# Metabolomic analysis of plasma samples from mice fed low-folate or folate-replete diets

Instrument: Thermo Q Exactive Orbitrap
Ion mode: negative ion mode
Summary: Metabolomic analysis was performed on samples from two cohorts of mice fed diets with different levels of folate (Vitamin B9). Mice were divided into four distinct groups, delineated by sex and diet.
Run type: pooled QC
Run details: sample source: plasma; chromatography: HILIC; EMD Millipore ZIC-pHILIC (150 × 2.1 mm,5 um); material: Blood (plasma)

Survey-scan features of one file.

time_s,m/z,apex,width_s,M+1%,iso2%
619,357.105,1.6e4,10,-,-
621,204.914,1.3e5,163,-,-
621,280.904,9.5e4,169,-,-
621,312.900,7.9e4,61,-,-
621,259.921,6.2e4,168,-,-
621,112.041,4.5e4,31,-,-
621,172.951,4.3e4,26,-,-
621,122.025,3.5e4,35,-,-
621,166.015,3.3e4,13,-,-
621,244.120,1.9e4,8,-,-
621,194.119,1.8e4,29,-,-
621,312.915,1.7e4,8,-,-
621,269.213,1.7e4,12,-,-
622,303.132,6.7e4,11,-,-
622,203.068,5.6e4,10,-,-
622,262.908,4.1e4,54,-,-
622,172.969,3.4e4,38,-,-
622,222.008,3.0e4,10,-,-
622,489.068,2.6e4,67,-,-
622,232.937,1.9e4,48,-,-
622,240.144,1.7e4,10,-,-
623,184.968,3.1e4,167,-,-
623,172.062,1.8e4,18,-,-
623,385.064,1.8e4,41,-,-
623,243.099,1.7e4,11,-,-
624,222.916,7.9e4,163,-,-
624,175.025,5.5e4,12,-,-
624,233.844,2.8e4,126,-,-
624,251.004,2.6e4,13,-,-
624,174.966,1.6e4,17,-,-
625,320.896,8.5e4,166,21,-
625,206.950,6.6e4,165,-,-
625,312.012,6.3e4,101,-,-
625,246.930,6.1e4,60,-,-
625,294.904,3.7e4,142,-,-
625,377.984,3.0e4,145,-,-
625,278.929,1.9e4,65,-,-
625,245.067,1.8e4,60,-,-
625,242.104,1.5e4,8,-,-
627,281.903,2.1e4,85,-,-
